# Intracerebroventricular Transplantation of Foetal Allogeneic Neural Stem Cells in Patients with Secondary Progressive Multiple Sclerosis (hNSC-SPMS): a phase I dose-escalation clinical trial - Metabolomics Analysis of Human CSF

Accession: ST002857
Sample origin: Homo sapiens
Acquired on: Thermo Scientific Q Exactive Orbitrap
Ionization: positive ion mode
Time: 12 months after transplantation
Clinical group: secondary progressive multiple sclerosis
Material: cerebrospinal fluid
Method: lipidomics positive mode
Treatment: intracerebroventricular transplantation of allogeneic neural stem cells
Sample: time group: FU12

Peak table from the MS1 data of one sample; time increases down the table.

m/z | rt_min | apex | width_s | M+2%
158.154 | 0.11 | 8.4e3 | 5 | -
320.858 | 0.22 | 2.5e5 | 10 | -
318.861 | 0.22 | 2.4e5 | 11 | -
231.120 | 0.22 | 2.3e5 | 9 | -
460.820 | 0.22 | 2.1e5 | 10 | -
172.133 | 0.22 | 2.0e5 | 15 | -
275.146 | 0.22 | 2.0e5 | 7 | -
298.810 | 0.22 | 1.7e5 | 7 | -
586.746 | 0.22 | 1.6e5 | 7 | -
438.772 | 0.22 | 1.6e5 | 6 | -
502.747 | 0.24 | 2.4e5 | 11 | -
584.750 | 0.24 | 2.2e5 | 10 | -
240.852 | 0.24 | 1.7e5 | 7 | -
470.689 | 0.26 | 2.4e5 | 6 | -
568.661 | 0.26 | 2.1e5 | 7 | -
688.573 | 0.26 | 2.1e5 | 7 | -
450.665 | 0.26 | 2.0e5 | 7 | -
582.752 | 0.26 | 1.5e5 | 9 | -
250.920 | 0.28 | 2.6e5 | 9 | -
792.623 | 0.28 | 2.5e5 | 6 | -
770.574 | 0.28 | 2.4e5 | 7 | -
450.837 | 0.28 | 2.4e5 | 7 | -
508.623 | 0.28 | 2.4e5 | 7 | -
288.980 | 0.28 | 2.2e5 | 12 | -
332.923 | 0.28 | 2.2e5 | 9 | -
564.585 | 0.28 | 2.2e5 | 7 | -
330.753 | 0.28 | 2.2e5 | 7 | -
434.804 | 0.28 | 2.1e5 | 7 | -
412.756 | 0.28 | 2.1e5 | 6 | -
252.917 | 0.28 | 2.0e5 | 7 | -
646.786 | 0.28 | 1.8e5 | 7 | -
212.839 | 0.28 | 1.6e5 | 7 | -
780.756 | 0.30 | 2.7e5 | 7 | -
866.753 | 0.30 | 2.6e5 | 7 | -
496.929 | 0.30 | 2.5e5 | 10 | -
832.839 | 0.30 | 2.5e5 | 7 | -
704.745 | 0.30 | 2.2e5 | 7 | -
474.882 | 0.30 | 2.2e5 | 9 | -
890.797 | 0.30 | 2.1e5 | 7 | -
518.804 | 0.30 | 2.1e5 | 7 | -
948.756 | 0.30 | 2.0e5 | 7 | -
542.848 | 0.30 | 2.0e5 | 11 | -
506.826 | 0.30 | 1.8e5 | 12 | -
600.807 | 0.30 | 1.8e5 | 9 | -
588.827 | 0.30 | 1.8e5 | 7 | -
306.906 | 0.30 | 1.7e5 | 7 | -
210.050 | 0.30 | 1.6e5 | 9 | -
498.926 | 0.30 | 1.6e5 | 7 | -
516.807 | 0.30 | 1.5e5 | 7 | -
154.059 | 0.32 | 2.7e5 | 10 | -
934.892 | 0.32 | 2.6e5 | 9 | -
606.797 | 0.32 | 2.6e5 | 10 | -
520.974 | 0.32 | 2.6e5 | 11 | -
312.988 | 0.32 | 2.4e5 | 11 | -
482.913 | 0.32 | 2.3e5 | 9 | -
402.887 | 0.32 | 2.3e5 | 10 | -
540.851 | 0.32 | 2.2e5 | 10 | -
910.848 | 0.32 | 2.2e5 | 9 | -
207.014 | 0.32 | 2.2e5 | 11 | -
970.803 | 0.32 | 2.0e5 | 7 | -
634.919 | 0.32 | 2.0e5 | 10 | -
162.050 | 0.32 | 2.0e5 | 10 | -
482.867 | 0.32 | 2.0e5 | 11 | -
528.788 | 0.32 | 1.8e5 | 7 | -
277.105 | 0.32 | 1.7e5 | 11 | -
413.005 | 0.32 | 1.6e5 | 11 | -
165.014 | 0.32 | 1.5e5 | 15 | -
622.853 | 0.32 | 1.5e5 | 7 | -
187.058 | 0.32 | 1.4e5 | 7 | -
404.858 | 0.32 | 1.4e5 | 9 | -
389.041 | 0.34 | 2.5e5 | 10 | -
564.895 | 0.34 | 2.5e5 | 10 | -
426.931 | 0.34 | 2.4e5 | 5 | -
384.832 | 0.34 | 2.4e5 | 11 | -
273.043 | 0.34 | 2.3e5 | 10 | -
386.829 | 0.34 | 2.3e5 | 12 | -
646.897 | 0.34 | 2.1e5 | 9 | -
627.021 | 0.34 | 2.1e5 | 6 | -
566.893 | 0.34 | 2.0e5 | 10 | -
624.851 | 0.34 | 1.6e5 | 7 | -
342.931 | 0.34 | 1.6e5 | 5 | -
495.008 | 0.34 | 1.5e5 | 11 | -
254.983 | 0.36 | 2.4e5 | 14 | -
948.983 | 0.36 | 2.4e5 | 7 | -
554.999 | 0.36 | 2.3e5 | 5 | -
452.986 | 0.36 | 2.1e5 | 6 | -
612.901 | 0.36 | 2.1e5 | 5 | -
530.873 | 0.36 | 1.9e5 | 5 | -
698.995 | 0.36 | 1.8e5 | 4 | -
726.935 | 0.38 | 2.5e5 | 5 | -
805.042 | 0.38 | 2.5e5 | 6 | -
286.860 | 0.38 | 2.4e5 | 6 | -
554.917 | 0.38 | 2.3e5 | 5 | -
702.891 | 0.38 | 2.2e5 | 5 | -
418.989 | 0.38 | 2.2e5 | 6 | -
222.146 | 0.38 | 2.2e5 | 5 | -
395.027 | 0.38 | 2.1e5 | 6 | -
184.977 | 0.38 | 2.0e5 | 6 | -
228.022 | 0.38 | 1.9e5 | 7 | -
808.939 | 0.38 | 1.6e5 | 5 | -
322.970 | 0.38 | 1.6e5 | 5 | -
636.945 | 0.38 | 1.6e5 | 5 | -
399.177 | 0.38 | 1.6e5 | 7 | -
218.917 | 0.38 | 1.3e5 | 5 | -
441.224 | 0.40 | 1.7e5 | 9 | -
341.034 | 0.40 | 1.5e5 | 5 | -
205.092 | 0.40 | 9.7e4 | 5 | -
287.017 | 0.42 | 1.4e5 | 5 | -
286.996 | 0.42 | 1.4e5 | 33 | -
334.235 | 0.42 | 1.3e5 | 5 | -
175.119 | 0.42 | 1.3e5 | 15 | -
352.968 | 0.42 | 1.3e5 | 10 | -
302.974 | 0.42 | 8.2e4 | 38 | -
489.224 | 0.42 | 8.2e4 | 6 | -
397.141 | 0.42 | 8.1e4 | 5 | -
483.271 | 0.42 | 7.4e4 | 5 | -
488.109 | 0.42 | 6.1e4 | 9 | -
501.086 | 0.44 | 2.6e5 | 25 | -
298.178 | 0.44 | 1.9e5 | 5 | -
200.074 | 0.44 | 1.7e5 | 6 | -
236.998 | 0.44 | 1.1e5 | 10 | -
222.056 | 0.44 | 8.3e4 | 6 | -
503.084 | 0.44 | 7.8e4 | 17 | -
379.130 | 0.44 | 7.7e4 | 8 | -
204.993 | 0.44 | 6.9e4 | 38 | -
650.124 | 0.44 | 6.6e4 | 15 | -
427.068 | 0.44 | 6.6e4 | 17 | -
297.006 | 0.44 | 5.1e4 | 15 | -
413.090 | 0.47 | 5.7e4 | 9 | -
337.104 | 0.47 | 4.8e4 | 6 | -
762.982 | 0.47 | 4.8e4 | 13 | -
844.985 | 0.47 | 4.7e4 | 6 | -
332.219 | 0.47 | 3.4e4 | 6 | -
295.117 | 0.49 | 2.5e5 | 5 | -
135.080 | 0.49 | 1.6e5 | 5 | -
846.440 | 0.49 | 9.7e4 | 5 | -
529.291 | 0.49 | 9.5e4 | 6 | -
163.075 | 0.49 | 7.1e4 | 8 | -
680.979 | 0.49 | 6.8e4 | 9 | -
127.929 | 0.49 | 6.4e4 | 5 | -
304.008 | 0.49 | 4.6e4 | 28 | -
331.954 | 0.49 | 4.5e4 | 6 | -
288.030 | 0.49 | 4.3e4 | 28 | -
271.226 | 0.49 | 4.3e4 | 9 | -
330.957 | 0.49 | 4.2e4 | 19 | -
837.000 | 0.49 | 3.7e4 | 10 | -
507.094 | 0.49 | 3.6e4 | 19 | -
228.983 | 0.49 | 3.4e4 | 9 | -
170.092 | 0.49 | 3.2e4 | 11 | -
657.018 | 0.51 | 1.7e5 | 17 | -
672.995 | 0.51 | 1.2e5 | 13 | -
488.300 | 0.51 | 7.8e4 | 6 | -
821.023 | 0.51 | 7.1e4 | 11 | -
754.998 | 0.51 | 6.2e4 | 13 | -
345.988 | 0.51 | 5.2e4 | 30 | -
614.953 | 0.51 | 4.8e4 | 17 | -
903.027 | 0.51 | 3.9e4 | 9 | -
165.001 | 0.51 | 3.6e4 | 27 | -
696.956 | 0.51 | 3.5e4 | 11 | -
590.993 | 0.53 | 1.4e5 | 18 | -
739.020 | 0.53 | 1.1e5 | 15 | -
206.027 | 0.53 | 1.1e5 | 45 | -
180.978 | 0.53 | 7.9e4 | 46 | -
360.958 | 0.53 | 6.1e4 | 32 | -
535.001 | 0.53 | 5.7e4 | 18 | -
527.961 | 0.53 | 2.3e4 | 9 | -
353.070 | 0.55 | 1.2e5 | 6 | -
248.004 | 0.55 | 1.1e5 | 40 | -
262.177 | 0.55 | 6.9e4 | 5 | -
192.138 | 0.55 | 6.7e4 | 5 | -
241.036 | 0.55 | 6.4e4 | 81 | -
265.177 | 0.55 | 2.1e4 | 5 | -
330.008 | 0.57 | 1.8e5 | 33 | -
241.141 | 0.57 | 8.4e4 | 6 | -
228.268 | 0.57 | 4.1e4 | 10 | -
237.185 | 0.57 | 2.2e4 | 12 | -
363.955 | 0.59 | 6.0e4 | 38 | -
281.952 | 0.59 | 4.8e4 | 45 | -
290.989 | 0.59 | 2.5e4 | 8 | -
171.113 | 0.59 | 2.1e4 | 37 | -
222.005 | 0.61 | 8.8e4 | 47 | -
225.148 | 0.61 | 6.3e4 | 9 | -
183.011 | 0.61 | 5.7e4 | 44 | -
457.198 | 0.61 | 3.8e4 | 12 | -
415.052 | 0.61 | 3.3e4 | 5 | -
426.987 | 0.63 | 2.0e5 | 30 | -
288.992 | 0.63 | 1.3e5 | 33 | -
355.028 | 0.63 | 1.3e5 | 6 | -
249.001 | 0.63 | 1.2e5 | 42 | -
415.128 | 0.63 | 1.1e5 | 14 | -
452.998 | 0.63 | 9.2e4 | 19 | -
505.198 | 0.63 | 4.1e4 | 12 | -
595.010 | 0.63 | 2.2e4 | 22 | -
198.989 | 0.66 | 5.8e4 | 42 | -
276.193 | 0.66 | 4.6e4 | 6 | -
487.279 | 0.66 | 4.6e4 | 8 | -
327.008 | 0.66 | 4.4e4 | 8 | -
369.262 | 0.66 | 3.4e4 | 10 | -
154.120 | 0.66 | 2.2e4 | 9 | -
313.274 | 0.66 | 2.2e4 | 10 | -
297.242 | 0.66 | 2.1e4 | 9 | -
345.046 | 0.68 | 1.3e5 | 6 | -
279.030 | 0.68 | 1.1e5 | 8 | -
339.042 | 0.68 | 1.0e5 | 8 | -
331.188 | 0.68 | 1.0e5 | 5 | -
367.028 | 0.68 | 5.7e4 | 6 | -
361.024 | 0.68 | 5.5e4 | 9 | -
301.012 | 0.68 | 5.4e4 | 6 | -
367.041 | 0.68 | 5.4e4 | 8 | -
345.059 | 0.68 | 5.1e4 | 5 | -
287.034 | 0.68 | 4.8e4 | 8 | -
348.990 | 0.68 | 4.4e4 | 6 | -
326.064 | 0.68 | 4.4e4 | 10 | -
253.143 | 0.68 | 2.5e4 | 5 | -
346.979 | 0.68 | 2.4e4 | 18 | -
220.971 | 0.68 | 2.1e4 | 12 | -
221.117 | 0.70 | 4.9e4 | 8 | -
188.176 | 0.70 | 2.1e4 | 10 | -
206.989 | 0.70 | 2.0e4 | 8 | -
370.995 | 0.72 | 5.6e4 | 27 | -
371.316 | 0.72 | 2.7e4 | 40 | -
209.153 | 0.74 | 5.3e4 | 8 | -
191.092 | 0.74 | 2.2e4 | 11 | -
283.030 | 0.76 | 2.4e5 | 6 | -
317.089 | 0.76 | 2.4e5 | 6 | -
289.059 | 0.76 | 2.3e5 | 8 | -
333.118 | 0.76 | 2.1e5 | 6 | -
284.121 | 0.76 | 2.1e5 | 6 | -
228.021 | 0.76 | 2.0e5 | 8 | -
329.126 | 0.76 | 1.8e5 | 8 | -
266.069 | 0.76 | 1.8e5 | 8 | -
271.048 | 0.76 | 1.8e5 | 8 | -
285.117 | 0.76 | 1.8e5 | 8 | -
338.108 | 0.76 | 1.7e5 | 6 | -
331.105 | 0.76 | 1.6e5 | 9 | -
334.116 | 0.76 | 1.4e5 | 6 | -
229.019 | 0.76 | 1.4e5 | 8 | -
249.057 | 0.76 | 1.3e5 | 8 | -
397.083 | 0.76 | 1.3e5 | 8 | -
251.037 | 0.76 | 1.3e5 | 6 | -
230.000 | 0.76 | 1.2e5 | 6 | -
250.055 | 0.76 | 1.2e5 | 8 | -
209.011 | 0.76 | 1.1e5 | 6 | -
266.087 | 0.76 | 1.1e5 | 6 | -
137.719 | 0.76 | 1.0e5 | 6 | -
265.089 | 0.76 | 9.6e4 | 9 | -
286.099 | 0.76 | 9.5e4 | 9 | -
302.057 | 0.76 | 8.7e4 | 6 | -
359.119 | 0.76 | 8.6e4 | 8 | -
230.981 | 0.76 | 8.5e4 | 8 | -
287.097 | 0.76 | 8.4e4 | 6 | -
252.035 | 0.76 | 7.9e4 | 8 | -
210.990 | 0.76 | 7.8e4 | 6 | -
375.030 | 0.76 | 7.4e4 | 6 | -
230.998 | 0.76 | 7.3e4 | 8 | -
253.016 | 0.76 | 7.0e4 | 8 | -
268.978 | 0.76 | 5.9e4 | 5 | -
288.079 | 0.76 | 5.7e4 | 10 | -
253.996 | 0.76 | 5.7e4 | 10 | -
208.031 | 0.76 | 5.3e4 | 6 | -
270.068 | 0.76 | 5.0e4 | 9 | -
254.014 | 0.76 | 5.0e4 | 6 | -
289.076 | 0.76 | 4.6e4 | 6 | -
192.980 | 0.76 | 4.4e4 | 9 | -
209.029 | 0.76 | 4.2e4 | 8 | -
357.139 | 0.76 | 3.9e4 | 6 | -
268.089 | 0.76 | 3.9e4 | 8 | -
521.184 | 0.76 | 3.1e4 | 32 | -
155.118 | 0.76 | 2.5e4 | 31 | -
148.133 | 0.76 | 2.4e4 | 35 | -
611.166 | 0.78 | 3.5e4 | 28 | -
670.242 | 0.78 | 3.1e4 | 39 | -
500.300 | 0.78 | 2.8e4 | 6 | -
543.306 | 0.78 | 2.7e4 | 5 | -
153.102 | 0.78 | 2.5e4 | 37 | -
340.106 | 0.78 | 2.4e4 | 5 | -
253.216 | 0.78 | 1.8e4 | 15 | -
519.196 | 0.80 | 2.5e5 | 6 | -
456.167 | 0.80 | 2.3e5 | 11 | -
135.080 | 0.80 | 2.0e5 | 8 | -
488.300 | 0.80 | 1.5e5 | 9 | -
516.332 | 0.80 | 1.3e5 | 8 | -
529.291 | 0.80 | 1.2e5 | 9 | -
167.048 | 0.80 | 1.2e5 | 77 | -
504.296 | 0.80 | 1.1e5 | 8 | -
490.280 | 0.80 | 1.0e5 | 10 | -
491.282 | 0.80 | 5.5e4 | 4 | -
515.275 | 0.80 | 5.0e4 | 9 | -
133.065 | 0.80 | 4.9e4 | 8 | -
277.107 | 0.80 | 3.9e4 | 5 | -
497.201 | 0.80 | 3.9e4 | 5 | -
243.119 | 0.80 | 3.8e4 | 28 | -
128.107 | 0.80 | 3.7e4 | 60 | -
350.002 | 0.80 | 2.6e4 | 27 | -
364.978 | 0.80 | 2.3e4 | 28 | -
144.102 | 0.80 | 2.0e4 | 30 | -
292.227 | 0.80 | 1.9e4 | 9 | -
455.253 | 0.82 | 1.1e5 | 6 | -
199.039 | 0.82 | 4.5e4 | 60 | -
521.136 | 0.82 | 4.2e4 | 60 | -
362.957 | 0.82 | 3.9e4 | 36 | -
183.098 | 0.82 | 3.8e4 | 57 | -
191.085 | 0.82 | 3.6e4 | 5 | -
144.032 | 0.82 | 3.3e4 | 37 | -
154.097 | 0.82 | 3.1e4 | 39 | -
483.248 | 0.82 | 2.7e4 | 5 | -
348.039 | 0.82 | 2.5e4 | 27 | -
446.981 | 0.82 | 2.3e4 | 13 | -
185.128 | 0.82 | 2.2e4 | 35 | -
184.133 | 0.82 | 2.1e4 | 22 | -
763.179 | 0.82 | 1.9e4 | 17 | -
570.189 | 0.82 | 1.8e4 | 13 | -
471.018 | 0.85 | 4.7e4 | 36 | -
255.193 | 0.85 | 3.5e4 | 5 | -
553.021 | 0.85 | 2.8e4 | 32 | -
206.175 | 0.85 | 2.1e4 | 21 | -
241.049 | 0.85 | 2.1e4 | 21 | -
568.999 | 0.87 | 3.0e4 | 27 | -
280.954 | 0.87 | 2.7e4 | 21 | -
206.077 | 0.89 | 7.2e4 | 55 | -
160.045 | 0.89 | 4.4e4 | 56 | -
486.995 | 0.89 | 4.1e4 | 37 | -
249.185 | 0.89 | 4.0e4 | 5 | -
513.006 | 0.89 | 3.7e4 | 32 | -
269.247 | 0.89 | 3.6e4 | 35 | -
262.150 | 0.89 | 2.5e4 | 19 | -
540.147 | 0.89 | 2.2e4 | 26 | -
188.176 | 0.89 | 2.1e4 | 16 | -
369.262 | 0.89 | 1.8e4 | 16 | -
142.035 | 0.91 | 1.8e5 | 65 | -
183.061 | 0.91 | 1.2e5 | 65 | -
389.015 | 0.91 | 8.8e4 | 40 | 25
179.076 | 0.91 | 5.7e4 | 43 | -
353.069 | 0.91 | 5.6e4 | 10 | -
431.004 | 0.91 | 5.3e4 | 35 | -
202.056 | 0.91 | 4.5e4 | 40 | -
203.093 | 0.91 | 2.9e4 | 32 | -
507.094 | 0.91 | 2.3e4 | 9 | -
237.185 | 0.91 | 1.8e4 | 12 | -
443.253 | 0.93 | 3.5e4 | 10 | -
431.315 | 0.93 | 3.1e4 | 5 | -
399.177 | 0.93 | 2.8e4 | 18 | -
363.156 | 0.93 | 2.5e4 | 14 | -
427.068 | 0.93 | 1.8e4 | 14 | -
301.044 | 0.93 | 1.5e4 | 9 | -
320.256 | 0.95 | 3.0e4 | 7 | -
225.072 | 0.95 | 2.4e4 | 19 | -
204.090 | 0.97 | 4.0e4 | 78 | -
242.124 | 0.97 | 1.7e4 | 8 | -
325.201 | 0.97 | 1.7e4 | 7 | -
384.977 | 0.97 | 1.3e4 | 9 | -
301.141 | 1.00 | 1.5e5 | 8 | -
318.240 | 1.00 | 6.0e4 | 17 | -
228.269 | 1.00 | 5.0e4 | 9 | -
209.081 | 1.00 | 3.4e4 | 17 | -
354.311 | 1.00 | 3.1e4 | 8 | -
199.075 | 1.00 | 2.6e4 | 21 | -
347.005 | 1.00 | 2.1e4 | 17 | -
457.199 | 1.00 | 2.1e4 | 8 | -
223.144 | 1.00 | 1.7e4 | 13 | -
176.023 | 1.00 | 1.6e4 | 14 | -
349.000 | 1.02 | 6.6e4 | 50 | -
205.086 | 1.02 | 5.3e4 | 14 | -
420.970 | 1.02 | 1.8e4 | 13 | -
404.993 | 1.04 | 6.1e4 | 56 | -
221.087 | 1.04 | 4.2e4 | 57 | -
374.081 | 1.04 | 2.6e4 | 13 | -
172.097 | 1.04 | 1.9e4 | 13 | -
242.089 | 1.04 | 1.8e4 | 13 | -
439.187 | 1.04 | 1.8e4 | 12 | -
613.164 | 1.04 | 1.4e4 | 9 | -
413.073 | 1.06 | 1.9e5 | 14 | 14
429.047 | 1.06 | 5.7e4 | 13 | -
139.988 | 1.06 | 2.5e4 | 27 | -
338.341 | 1.06 | 1.8e4 | 14 | -
487.092 | 1.08 | 1.2e5 | 8 | 20
297.204 | 1.08 | 1.0e5 | 5 | -
503.065 | 1.08 | 6.5e4 | 9 | -
269.211 | 1.08 | 5.6e4 | 98 | -
257.211 | 1.08 | 3.8e4 | 5 | -
239.149 | 1.08 | 2.5e4 | 21 | -
381.167 | 1.08 | 2.0e4 | 16 | -
369.067 | 1.08 | 1.6e4 | 16 | -
185.082 | 1.11 | 1.7e5 | 101 | -
241.086 | 1.11 | 1.7e5 | 80 | -
331.188 | 1.11 | 8.2e4 | 6 | -
385.119 | 1.11 | 4.0e4 | 9 | -
260.080 | 1.11 | 3.1e4 | 23 | -
448.100 | 1.11 | 2.9e4 | 6 | -
218.107 | 1.11 | 2.7e4 | 36 | -
582.207 | 1.11 | 2.0e4 | 14 | -
228.232 | 1.11 | 1.9e4 | 19 | -
158.012 | 1.13 | 1.1e5 | 61 | -
221.117 | 1.13 | 6.1e4 | 13 | -
303.077 | 1.13 | 4.1e4 | 32 | -
366.300 | 1.13 | 3.9e4 | 6 | -
225.160 | 1.13 | 2.6e4 | 42 | -
286.078 | 1.13 | 2.6e4 | 21 | -
346.126 | 1.13 | 2.2e4 | 18 | -
201.097 | 1.13 | 2.0e4 | 13 | -
